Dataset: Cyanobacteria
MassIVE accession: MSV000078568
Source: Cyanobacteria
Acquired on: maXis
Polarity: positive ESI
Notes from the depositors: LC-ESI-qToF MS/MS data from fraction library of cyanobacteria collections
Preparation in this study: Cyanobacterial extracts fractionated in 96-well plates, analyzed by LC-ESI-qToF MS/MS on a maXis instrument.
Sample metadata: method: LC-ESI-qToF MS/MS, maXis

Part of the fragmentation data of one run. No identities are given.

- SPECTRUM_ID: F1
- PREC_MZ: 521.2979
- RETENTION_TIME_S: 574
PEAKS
(120.9695,389)
(142.9390,999)
(146.9961,347)
(147.0830,395)
(180.8724,416)
(189.0482,402)
(252.8744,305)
(331.2244,590)
(387.1595,298)
(399.1985,354)
(411.1901,728)
(412.1896,423)
(413.1917,340)
(503.3063,319)
(518.3308,298)
(518.8442,340)
(519.2396,347)
(519.3451,340)

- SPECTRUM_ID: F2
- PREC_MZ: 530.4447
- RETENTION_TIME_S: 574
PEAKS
(105.0704,183)
(210.1239,90)
(222.9846,82)
(255.9757,80)
(258.9005,92)
(264.9068,96)
(271.0868,105)
(342.2370,96)
(396.8996,80)
(397.2208,90)
(403.3524,84)
(422.3804,84)
(424.3884,84)
(426.4118,143)
(427.4117,84)
(513.3928,86)
(525.3156,82)
(528.4528,999)

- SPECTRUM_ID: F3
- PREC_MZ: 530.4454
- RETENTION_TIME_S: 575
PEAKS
(105.0704,286)
(106.0743,111)
(107.9138,98)
(140.1128,82)
(177.0864,76)
(199.1279,87)
(200.1458,74)
(212.1393,77)
(297.1846,77)
(376.8754,73)
(390.3164,73)
(424.3866,79)
(426.4144,102)
(527.2832,102)
(527.4264,138)
(528.2980,87)
(528.3947,93)
(528.4569,999)

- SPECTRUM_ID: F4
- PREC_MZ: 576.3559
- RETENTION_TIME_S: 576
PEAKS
(194.1578,504)
(211.1289,632)
(240.1523,421)
(240.2386,495)
(271.2047,413)
(295.1639,421)
(320.1728,440)
(336.2549,421)
(381.3041,578)
(439.2553,431)
(442.8777,431)
(565.3848,669)
(573.3320,421)
(573.3976,458)
(573.4733,843)
(573.8958,421)
(574.4067,999)
(574.4931,779)

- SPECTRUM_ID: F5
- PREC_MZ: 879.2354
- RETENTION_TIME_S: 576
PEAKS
(106.9526,71)
(156.0365,80)
(167.0143,71)
(172.1157,119)
(459.3900,79)
(471.1061,999)
(472.1043,192)
(473.1027,420)
(474.1021,127)
(475.0893,114)
(520.2964,72)
(545.3020,78)
(687.2939,68)
(752.5757,80)
(753.4768,68)
(782.2894,75)
(815.5156,76)
(837.6612,68)

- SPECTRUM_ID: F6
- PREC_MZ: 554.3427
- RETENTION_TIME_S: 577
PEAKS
(138.0148,289)
(189.1246,349)
(284.2809,391)
(349.2153,343)
(352.9292,265)
(429.2255,319)
(484.4183,271)
(488.3297,271)
(518.8493,265)
(534.4542,277)
(542.8927,355)
(543.3933,331)
(543.8682,301)
(551.3573,999)
(551.4600,481)
(551.6263,523)
(552.3594,746)
(552.4589,987)

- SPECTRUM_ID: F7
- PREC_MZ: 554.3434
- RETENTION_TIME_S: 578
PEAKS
(135.0014,163)
(177.1129,180)
(283.2618,170)
(298.6822,163)
(303.9397,163)
(352.8993,166)
(421.8322,156)
(496.3033,176)
(540.4796,173)
(543.8909,173)
(544.3851,180)
(550.5938,170)
(551.3536,999)
(551.6285,230)
(551.8918,263)
(552.3557,316)
(552.4605,476)
(552.5653,236)

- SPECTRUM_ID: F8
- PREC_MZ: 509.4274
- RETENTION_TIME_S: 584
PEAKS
(116.0565,254)
(133.0895,254)
(186.8931,280)
(188.1071,305)
(260.1803,375)
(275.1788,331)
(348.8185,312)
(367.2990,324)
(382.2189,293)
(401.4131,318)
(422.2463,299)
(426.7935,261)
(463.8122,274)
(464.2709,267)
(499.3532,261)
(506.4694,999)
(507.1588,305)
(507.8019,369)

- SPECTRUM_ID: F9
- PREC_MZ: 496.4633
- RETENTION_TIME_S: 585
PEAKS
(204.0220,313)
(226.9521,425)
(263.8008,266)
(265.7924,295)
(316.1200,325)
(349.1940,278)
(374.9703,272)
(391.3654,266)
(422.3240,307)
(424.4027,561)
(426.4117,602)
(427.4120,295)
(441.2666,366)
(474.7968,284)
(478.5552,337)
(480.3897,313)
(494.4765,999)
(494.5699,331)

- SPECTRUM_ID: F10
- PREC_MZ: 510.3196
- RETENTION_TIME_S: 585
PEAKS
(276.1631,230)
(327.2050,264)
(373.2174,319)
(373.7137,415)
(374.2111,329)
(441.3000,209)
(471.1049,591)
(494.2358,213)
(499.3524,309)
(499.8574,381)
(507.3324,343)
(507.4755,213)
(507.8037,192)
(507.8694,313)
(508.3342,601)
(508.4532,223)
(508.4934,268)
(508.5431,999)

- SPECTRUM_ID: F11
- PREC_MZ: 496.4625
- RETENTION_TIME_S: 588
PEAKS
(134.0988,124)
(226.9559,660)
(227.0381,153)
(227.9525,200)
(338.1439,177)
(362.9329,136)
(371.3668,153)
(385.2075,144)
(424.4414,127)
(426.4094,999)
(427.4109,359)
(428.4229,136)
(455.1553,130)
(455.3379,133)
(465.1401,147)
(493.4695,159)
(494.4714,489)
(494.5608,197)

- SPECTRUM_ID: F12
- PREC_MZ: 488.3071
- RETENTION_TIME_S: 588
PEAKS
(131.0877,574)
(135.0938,799)
(216.9193,599)
(240.2630,662)
(265.1850,737)
(265.9699,562)
(351.7035,587)
(405.8095,612)
(433.4424,562)
(449.1718,599)
(456.2939,574)
(468.4723,549)
(469.3773,562)
(477.8528,612)
(481.2651,824)
(485.7842,999)
(485.8556,549)
(486.3076,649)

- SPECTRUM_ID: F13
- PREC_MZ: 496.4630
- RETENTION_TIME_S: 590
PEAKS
(108.0523,108)
(158.9639,262)
(208.9455,101)
(215.1293,101)
(226.9511,691)
(227.9477,132)
(240.2786,121)
(245.1399,101)
(294.9368,108)
(342.3063,101)
(362.9225,379)
(426.4083,724)
(427.4149,383)
(428.2777,141)
(431.2729,101)
(493.5609,176)
(494.4740,999)
(494.5654,139)

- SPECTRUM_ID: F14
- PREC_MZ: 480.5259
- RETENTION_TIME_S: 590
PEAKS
(166.0512,555)
(166.0845,527)
(169.0884,735)
(217.0865,486)
(227.1702,847)
(254.1385,805)
(256.3025,361)
(271.3160,527)
(279.1404,555)
(367.1834,527)
(415.1718,513)
(441.3000,610)
(441.3364,610)
(442.2985,999)
(448.2741,763)
(478.3056,500)

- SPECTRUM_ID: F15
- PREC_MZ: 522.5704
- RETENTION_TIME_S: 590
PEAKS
(184.8902,662)
(236.1750,540)
(241.2297,702)
(243.1747,526)
(270.3139,675)
(320.8532,540)
(331.2209,999)
(338.0453,553)
(351.1667,675)
(411.1865,864)
(416.9945,810)
(433.3252,756)
(441.7336,594)
(452.2097,553)
(453.3657,621)
(485.7726,675)
(491.3060,716)
(520.1556,553)

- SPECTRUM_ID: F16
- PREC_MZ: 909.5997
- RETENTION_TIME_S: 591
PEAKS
(133.0663,405)
(133.8248,308)
(182.1672,353)
(226.9506,999)
(250.2450,330)
(299.0984,421)
(362.9272,578)
(377.2965,405)
(395.0737,375)
(464.9001,345)
(473.3305,375)
(533.8700,383)
(564.4457,323)
(641.8315,390)
(666.8197,323)
(708.8719,375)
(905.7150,435)
(906.6984,368)

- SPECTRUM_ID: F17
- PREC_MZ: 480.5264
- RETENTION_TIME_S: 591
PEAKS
(127.1465,637)
(131.0719,710)
(166.0476,999)
(188.0998,710)
(226.9499,767)
(242.3004,579)
(254.1417,695)
(256.3021,782)
(257.9310,550)
(285.2145,710)
(292.1527,695)
(367.1630,594)
(411.2265,782)
(413.2623,608)
(439.9116,710)
(441.3002,926)
(477.0966,579)
(477.3820,579)

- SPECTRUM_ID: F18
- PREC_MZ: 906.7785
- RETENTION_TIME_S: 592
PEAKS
(212.1074,416)
(226.9577,778)
(243.9450,416)
(245.1151,504)
(278.2468,407)
(294.9383,628)
(454.2349,398)
(485.3737,575)
(498.9026,539)
(506.8841,442)
(563.4990,398)
(618.0229,407)
(620.9056,477)
(634.8779,663)
(675.2795,416)
(791.3604,407)
(903.5637,999)
(904.6779,707)

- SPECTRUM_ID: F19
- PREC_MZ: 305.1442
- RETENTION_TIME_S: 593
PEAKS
(111.1209,494)
(163.0770,353)
(172.0982,616)
(202.8972,464)
(220.9918,595)
(240.1212,383)
(249.1443,575)
(274.1390,434)
(289.2142,414)
(290.0541,383)
(303.1109,999)
(303.1386,858)
(303.1860,424)

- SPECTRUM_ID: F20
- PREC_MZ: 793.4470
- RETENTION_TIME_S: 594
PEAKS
(109.0349,97)
(131.0899,82)
(133.1052,74)
(155.0881,94)
(226.9485,74)
(257.0995,73)
(458.8689,73)
(467.5420,77)
(517.2732,999)
(518.2761,273)
(519.2782,103)
(522.0536,86)
(665.8991,76)
(726.5010,100)
(728.4763,94)
(789.5438,94)
(791.5360,100)
(791.5812,113)

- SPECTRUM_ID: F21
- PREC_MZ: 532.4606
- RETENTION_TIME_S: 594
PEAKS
(103.0555,127)
(107.0862,176)
(129.0744,129)
(132.9856,109)
(150.0954,103)
(416.7176,122)
(426.4073,708)
(427.4097,244)
(435.2571,107)
(497.7887,107)
(509.1977,107)
(515.3549,105)
(522.8633,109)
(529.3764,169)
(529.3933,234)
(529.4562,317)
(529.8267,118)
(530.4688,999)

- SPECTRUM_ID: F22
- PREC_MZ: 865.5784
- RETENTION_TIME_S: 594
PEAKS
(215.0677,362)
(226.9523,693)
(242.9261,378)
(291.2046,354)
(324.1549,496)
(473.0098,401)
(473.1151,346)
(480.5446,354)
(566.9535,362)
(584.2654,464)
(770.4825,354)
(793.4889,606)
(794.4799,999)
(795.4861,417)
(795.5406,354)
(797.6076,362)
(862.4048,354)
(863.4979,362)

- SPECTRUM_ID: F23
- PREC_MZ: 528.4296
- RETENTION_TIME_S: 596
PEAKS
(105.0702,152)
(106.0735,184)
(217.0484,181)
(232.0371,152)
(261.1595,163)
(266.9642,188)
(298.2559,163)
(311.2973,163)
(345.1884,159)
(376.3154,198)
(424.4001,280)
(426.4080,999)
(524.8730,195)
(525.1831,177)
(525.2845,414)
(525.3489,177)
(526.2954,524)
(526.8353,174)

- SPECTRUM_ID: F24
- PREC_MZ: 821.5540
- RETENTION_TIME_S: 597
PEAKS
(173.0792,477)
(200.9566,432)
(225.1478,468)
(226.9544,999)
(248.1410,468)
(256.8845,450)
(282.8374,423)
(301.2266,441)
(311.2877,423)
(314.2758,459)
(342.3482,459)
(399.2272,450)
(475.2610,450)
(521.3515,468)
(564.5463,459)
(809.8654,468)
(817.6288,441)
(818.6484,621)

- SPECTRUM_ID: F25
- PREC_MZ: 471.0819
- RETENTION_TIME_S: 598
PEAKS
(116.0518,207)
(117.0530,207)
(123.1173,194)
(158.9720,238)
(172.1163,999)
(265.9584,361)
(268.0266,194)
(295.9678,220)
(314.0420,202)
(337.1404,198)
(371.3326,194)
(427.1829,202)
(428.2571,238)
(468.4560,590)
(468.5342,242)
(469.2956,651)
(469.3811,211)
(469.4581,313)

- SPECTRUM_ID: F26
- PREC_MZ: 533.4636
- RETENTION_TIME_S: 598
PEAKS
(105.0701,137)
(107.0849,141)
(107.9696,88)
(226.9512,97)
(232.1280,107)
(243.9511,110)
(254.2527,97)
(424.3905,91)
(426.4081,999)
(427.4134,219)
(456.3069,89)
(490.3405,97)
(496.2233,105)
(530.4659,558)
(530.5201,112)
(531.3631,162)
(531.4703,325)
(531.5336,107)

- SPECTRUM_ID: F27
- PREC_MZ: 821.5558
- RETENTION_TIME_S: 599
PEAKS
(139.0125,735)
(199.9627,720)
(262.8860,676)
(302.1605,735)
(307.1678,764)
(416.2877,720)
(455.3552,676)
(526.2643,750)
(561.4616,720)
(642.7796,705)
(686.1620,690)
(706.9656,690)
(802.4496,999)
(818.4833,823)
(818.5452,779)
(818.9780,764)
(819.5305,690)
(819.5845,690)

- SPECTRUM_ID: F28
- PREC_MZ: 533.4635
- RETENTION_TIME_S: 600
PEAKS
(105.0634,117)
(107.0888,140)
(158.9636,117)
(259.9164,114)
(260.2470,112)
(277.1723,138)
(314.2749,120)
(426.4057,999)
(427.4135,263)
(465.2564,120)
(484.7163,117)
(495.2990,622)
(496.2989,185)
(529.4500,114)
(529.5131,125)
(530.4681,749)
(530.5322,237)
(531.4689,933)

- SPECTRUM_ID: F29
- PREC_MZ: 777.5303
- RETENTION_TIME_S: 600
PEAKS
(129.9919,533)
(220.9476,601)
(226.9485,999)
(242.9296,522)
(378.9994,522)
(412.2697,511)
(481.3572,579)
(498.2426,556)
(521.2820,500)
(539.3329,511)
(547.4790,567)
(560.5380,522)
(563.4913,828)
(621.3913,715)
(677.4740,545)
(732.1454,624)
(773.4879,783)
(775.5708,670)

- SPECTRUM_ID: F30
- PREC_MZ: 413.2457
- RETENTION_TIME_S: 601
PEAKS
(109.1052,323)
(126.0563,129)
(189.0183,120)
(215.1794,171)
(226.9428,145)
(277.9121,139)
(290.9945,207)
(301.1445,191)
(302.1470,129)
(311.2944,181)
(342.9778,171)
(352.2714,142)
(361.2028,142)
(371.1695,181)
(394.3708,184)
(401.2454,123)
(410.4699,999)
(411.4766,233)

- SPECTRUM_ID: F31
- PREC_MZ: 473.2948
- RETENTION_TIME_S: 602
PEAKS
(94.0629,137)
(159.1144,112)
(166.1003,123)
(249.0657,685)
(250.0709,128)
(305.1276,618)
(315.1016,118)
(361.1915,999)
(362.1964,337)
(377.3205,118)
(417.2554,574)
(418.2560,239)
(419.2654,118)
(459.2970,121)
(470.2948,121)
(471.1012,625)
(471.2474,177)
(471.3076,183)

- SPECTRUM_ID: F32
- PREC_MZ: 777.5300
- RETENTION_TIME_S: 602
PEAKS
(103.0458,500)
(177.1609,401)
(226.9698,588)
(236.9836,419)
(240.9954,410)
(270.2229,401)
(303.2261,669)
(305.1743,767)
(309.1178,410)
(362.9219,500)
(368.7991,401)
(441.3036,482)
(503.2311,410)
(523.5026,437)
(614.5089,410)
(691.4230,437)
(773.4910,999)
(774.8756,633)

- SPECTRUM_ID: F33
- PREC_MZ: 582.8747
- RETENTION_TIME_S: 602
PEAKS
(135.0087,690)
(185.0854,559)
(226.9529,583)
(286.2848,701)
(313.1933,547)
(338.3095,559)
(446.8806,559)
(449.2996,737)
(451.3765,690)
(454.1806,547)
(469.2373,999)
(505.5137,535)
(515.8855,523)
(545.3123,511)
(575.4693,547)
(580.3466,701)
(580.4819,523)
(581.3626,916)

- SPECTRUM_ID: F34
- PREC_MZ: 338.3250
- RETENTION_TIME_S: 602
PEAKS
(111.1170,241)
(113.1378,303)
(135.1151,247)
(139.1101,252)
(149.1394,292)
(167.1478,314)
(170.1566,264)
(185.1694,247)
(195.1772,264)
(205.1946,398)
(211.2074,292)
(270.9693,252)
(285.2016,326)
(303.3020,359)
(321.3141,999)
(322.3229,387)
(326.1787,309)
(336.1826,275)

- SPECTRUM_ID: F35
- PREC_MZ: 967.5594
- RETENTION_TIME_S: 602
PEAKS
(226.9483,146)
(255.0472,94)
(270.9824,86)
(361.1763,97)
(362.9308,84)
(421.9148,82)
(495.3016,999)
(496.3015,346)
(496.4195,86)
(497.3042,148)
(539.4263,81)
(563.5034,114)
(566.9035,87)
(569.3321,84)
(643.3362,97)
(831.5226,99)
(964.3856,82)
(965.6390,94)

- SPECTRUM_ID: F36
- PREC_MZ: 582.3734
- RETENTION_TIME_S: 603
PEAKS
(91.0512,505)
(128.1200,577)
(158.9623,649)
(226.9480,999)
(263.2089,494)
(265.9669,494)
(282.2746,742)
(302.2109,618)
(311.9402,639)
(313.2808,515)
(343.3274,474)
(359.3323,505)
(362.9325,907)
(430.9062,474)
(469.2319,937)
(541.4192,566)
(551.8273,474)
(579.3478,525)

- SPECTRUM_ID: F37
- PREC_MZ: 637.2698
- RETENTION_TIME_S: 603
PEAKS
(158.9654,179)
(226.9473,404)
(362.9253,427)
(430.9147,248)
(435.2080,251)
(451.2369,179)
(478.2439,223)
(549.2562,179)
(561.2839,194)
(569.3127,194)
(577.2645,168)
(578.2863,999)
(579.2908,305)
(590.9622,153)
(594.3049,176)
(609.2665,158)
(620.2944,233)
(635.3844,248)

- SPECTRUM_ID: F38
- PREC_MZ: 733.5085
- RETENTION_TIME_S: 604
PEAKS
(124.0753,564)
(185.1582,623)
(226.9494,646)
(242.7311,741)
(259.1125,576)
(293.1399,635)
(331.2812,658)
(435.2703,623)
(447.8951,670)
(464.8873,693)
(498.9030,999)
(543.5792,553)
(658.3727,681)
(663.9400,646)
(699.4615,611)
(718.8627,588)
(723.3356,611)
(730.5056,576)

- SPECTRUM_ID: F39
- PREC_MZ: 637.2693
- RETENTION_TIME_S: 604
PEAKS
(226.9500,485)
(283.2591,442)
(362.9294,535)
(430.9126,642)
(450.2448,353)
(458.3328,214)
(463.2074,557)
(477.2269,314)
(489.2264,257)
(504.9414,200)
(550.3044,225)
(561.2861,328)
(566.2725,207)
(569.3134,243)
(578.2908,999)
(634.4698,275)
(634.5153,353)
(635.4551,200)

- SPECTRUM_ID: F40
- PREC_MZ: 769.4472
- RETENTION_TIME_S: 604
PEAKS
(198.9791,259)
(226.9518,999)
(227.9568,259)
(236.9832,236)
(239.2433,259)
(307.2235,481)
(362.9268,281)
(430.9097,383)
(491.2590,816)
(492.2704,317)
(493.2754,325)
(498.8989,303)
(519.2823,508)
(520.3068,321)
(634.8821,375)
(718.3169,294)
(765.5189,459)
(767.5168,254)

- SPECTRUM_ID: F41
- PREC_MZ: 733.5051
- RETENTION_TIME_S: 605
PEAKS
(137.1348,775)
(158.1542,715)
(159.1367,850)
(200.9591,805)
(226.9541,999)
(243.9325,760)
(284.3011,686)
(305.2179,686)
(372.9566,715)
(409.0355,730)
(410.1430,686)
(418.2391,715)
(492.2724,939)
(544.7398,745)
(557.4185,700)
(598.2364,686)
(603.2213,700)
(683.4543,715)

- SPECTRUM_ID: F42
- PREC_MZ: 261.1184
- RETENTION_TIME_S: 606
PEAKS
(159.1115,786)
(165.0959,999)
(191.0286,786)
(207.1514,999)
(217.1245,935)
(219.1407,786)
(220.9296,765)
(258.2825,850)
(259.1030,829)
(259.2524,850)

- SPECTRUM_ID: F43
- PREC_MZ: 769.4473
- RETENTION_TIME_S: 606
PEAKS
(135.1170,445)
(144.9402,465)
(158.9643,682)
(183.1192,455)
(193.1192,455)
(226.9532,970)
(294.9449,544)
(307.2339,504)
(347.2654,504)
(373.2137,485)
(430.9155,891)
(455.3252,554)
(491.2569,742)
(492.2622,682)
(493.2661,475)
(498.9067,584)
(519.2941,999)
(634.8668,554)

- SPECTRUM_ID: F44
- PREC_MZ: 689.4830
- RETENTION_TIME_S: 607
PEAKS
(133.1005,606)
(197.9836,583)
(226.9491,999)
(262.1314,511)
(284.2572,523)
(327.0566,559)
(345.2102,559)
(351.1553,547)
(410.4772,523)
(469.9466,606)
(486.9660,595)
(498.8953,677)
(507.2645,523)
(525.2875,523)
(605.9265,511)
(607.4962,618)
(624.8784,595)
(687.4775,595)

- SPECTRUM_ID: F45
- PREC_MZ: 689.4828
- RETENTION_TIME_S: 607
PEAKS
(142.9404,618)
(187.0938,618)
(203.1410,604)
(226.9500,999)
(235.1362,697)
(248.0679,565)
(285.3016,578)
(296.1354,618)
(311.2900,565)
(337.8658,657)
(398.8480,723)
(430.9255,670)
(489.5330,565)
(573.5024,578)
(639.3679,578)
(643.5009,697)
(657.8973,723)
(686.4482,644)

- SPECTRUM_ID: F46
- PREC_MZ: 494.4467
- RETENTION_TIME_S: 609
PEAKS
(69.0432,251)
(158.9637,246)
(188.1436,469)
(202.1583,301)
(226.9522,703)
(231.0592,313)
(242.2975,262)
(265.7854,262)
(298.2493,430)
(354.3142,296)
(373.2260,274)
(424.3926,999)
(425.3986,407)
(433.4169,301)
(491.4258,285)
(492.4984,552)
(492.5436,385)
(492.5779,285)

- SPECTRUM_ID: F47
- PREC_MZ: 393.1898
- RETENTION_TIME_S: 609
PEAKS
(149.0222,774)
(158.9690,487)
(165.0911,437)
(214.2636,487)
(276.8910,487)
(313.1754,375)
(325.0629,562)
(336.2370,749)
(337.1353,474)
(349.3162,450)
(353.2773,487)
(384.7513,599)
(391.2630,462)
(391.3136,999)

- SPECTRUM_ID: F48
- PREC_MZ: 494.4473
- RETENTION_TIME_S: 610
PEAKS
(173.0789,273)
(177.1516,304)
(202.1583,279)
(204.1780,298)
(226.9500,999)
(256.2078,273)
(265.2439,310)
(271.0804,304)
(271.2246,292)
(298.2553,310)
(299.3501,335)
(362.9187,273)
(397.1417,310)
(424.3933,645)
(426.4146,261)
(455.1365,310)
(460.2951,397)
(463.2758,261)

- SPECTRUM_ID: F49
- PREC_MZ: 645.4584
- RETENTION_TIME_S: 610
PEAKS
(135.0039,409)
(172.1246,426)
(182.1325,434)
(226.9516,999)
(243.1408,458)
(271.1754,401)
(286.0421,377)
(292.8745,409)
(341.2732,393)
(342.3181,417)
(362.9291,377)
(374.8502,385)
(430.9098,393)
(471.1043,901)
(511.3073,401)
(579.4187,401)
(643.4187,671)
(643.4621,508)

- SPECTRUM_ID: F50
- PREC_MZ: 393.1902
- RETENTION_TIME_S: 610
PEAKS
(97.1018,908)
(137.0534,817)
(149.0264,890)
(167.0365,872)
(167.2022,890)
(172.1220,672)
(184.8823,872)
(226.9545,672)
(227.0925,708)
(269.0723,981)
(324.8835,981)
(328.1955,872)
(334.3421,835)
(367.1915,672)
(372.3000,944)
(390.2468,708)
(391.1561,999)
(391.2033,726)

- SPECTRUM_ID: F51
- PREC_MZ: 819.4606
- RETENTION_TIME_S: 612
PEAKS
(143.0871,144)
(158.9635,153)
(185.0452,139)
(259.2078,136)
(265.9670,136)
(400.8380,185)
(411.4740,153)
(427.2798,159)
(517.2771,999)
(518.2750,208)
(519.2888,144)
(543.2918,635)
(590.5268,185)
(671.5405,165)
(713.0958,144)
(815.5175,220)
(816.5159,335)
(817.5337,159)

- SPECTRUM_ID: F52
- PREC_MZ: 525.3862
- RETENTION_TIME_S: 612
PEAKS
(105.0695,283)
(159.1191,98)
(190.9930,102)
(222.1353,87)
(233.0932,94)
(257.2567,87)
(389.2884,102)
(395.7267,94)
(424.3930,176)
(433.3087,93)
(481.2849,127)
(488.3331,100)
(488.8478,102)
(504.8206,100)
(522.4982,130)
(522.5950,999)
(523.2988,104)
(523.5966,480)

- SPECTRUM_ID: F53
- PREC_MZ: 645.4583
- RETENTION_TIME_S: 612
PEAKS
(90.0627,597)
(158.9660,505)
(226.9538,865)
(242.9296,474)
(291.9350,484)
(303.1977,525)
(311.2938,546)
(375.2005,505)
(399.8545,618)
(405.6815,484)
(450.3242,505)
(454.4384,484)
(473.1070,999)
(578.3886,577)
(622.2451,525)
(641.9576,515)
(643.4180,628)
(643.4869,556)

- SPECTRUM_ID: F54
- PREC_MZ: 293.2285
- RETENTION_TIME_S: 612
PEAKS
(90.9753,82)
(111.9279,58)
(140.1071,97)
(142.1216,216)
(149.0249,60)
(158.1166,63)
(158.9639,261)
(160.1323,999)
(161.1337,61)
(209.1556,64)
(226.9535,192)
(235.1181,58)
(273.1614,58)
(273.2159,129)
(291.1463,60)

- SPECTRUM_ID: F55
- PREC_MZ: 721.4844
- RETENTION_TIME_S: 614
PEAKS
(158.9628,999)
(177.1180,326)
(226.9539,644)
(243.9392,363)
(252.8329,341)
(263.1602,371)
(268.2726,371)
(273.2599,386)
(430.9145,583)
(443.2864,363)
(447.8976,545)
(471.0991,734)
(472.1061,454)
(514.8721,356)
(676.8622,333)
(685.4216,447)
(717.5049,333)
(718.8096,424)

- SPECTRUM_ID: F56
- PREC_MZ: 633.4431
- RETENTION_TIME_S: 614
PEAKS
(120.0910,230)
(158.9633,855)
(183.0519,173)
(183.1246,180)
(226.9503,941)
(232.0824,205)
(320.9599,180)
(362.9271,999)
(367.7859,198)
(406.2466,176)
(430.9126,417)
(498.9031,287)
(501.2317,194)
(521.2314,208)
(537.2466,194)
(611.4255,176)
(631.4464,384)
(631.5283,233)

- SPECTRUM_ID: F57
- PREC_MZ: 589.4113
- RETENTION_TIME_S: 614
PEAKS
(145.1055,290)
(164.0747,339)
(165.0525,265)
(171.1232,315)
(181.0997,308)
(201.1406,321)
(232.9290,259)
(249.9197,290)
(285.0999,345)
(309.3304,321)
(405.3847,284)
(547.2969,277)
(554.4009,358)
(554.8931,648)
(570.4849,500)
(586.3362,265)
(587.4235,999)
(587.5861,302)

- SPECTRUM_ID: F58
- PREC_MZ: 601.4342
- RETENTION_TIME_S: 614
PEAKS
(158.9637,569)
(176.0712,437)
(180.9126,413)
(214.1558,520)
(265.1467,396)
(271.0935,462)
(272.1234,404)
(282.9574,437)
(492.2909,537)
(532.9791,413)
(536.3578,429)
(540.3527,404)
(598.3923,743)
(598.5134,999)
(598.9005,660)
(599.3454,578)
(599.4078,454)
(599.5317,586)

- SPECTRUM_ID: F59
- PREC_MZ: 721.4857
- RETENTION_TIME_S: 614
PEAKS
(142.9397,647)
(165.1653,661)
(186.0911,858)
(213.1668,661)
(226.9521,704)
(242.9237,718)
(269.0234,689)
(367.2259,689)
(369.8926,732)
(379.9107,873)
(418.2924,647)
(433.9267,760)
(471.1021,999)
(566.8936,647)
(718.5193,647)
(718.8079,746)
(719.4882,647)
(719.5459,661)

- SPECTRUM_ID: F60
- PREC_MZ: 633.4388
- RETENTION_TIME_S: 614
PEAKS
(144.0888,280)
(158.9630,699)
(173.0815,285)
(226.9510,999)
(231.0895,241)
(244.1722,275)
(245.0966,246)
(328.2966,305)
(347.1215,236)
(362.9263,935)
(430.9124,556)
(507.2117,275)
(528.2620,261)
(564.4513,295)
(586.7181,246)
(598.3937,315)
(615.7800,271)
(631.4513,403)
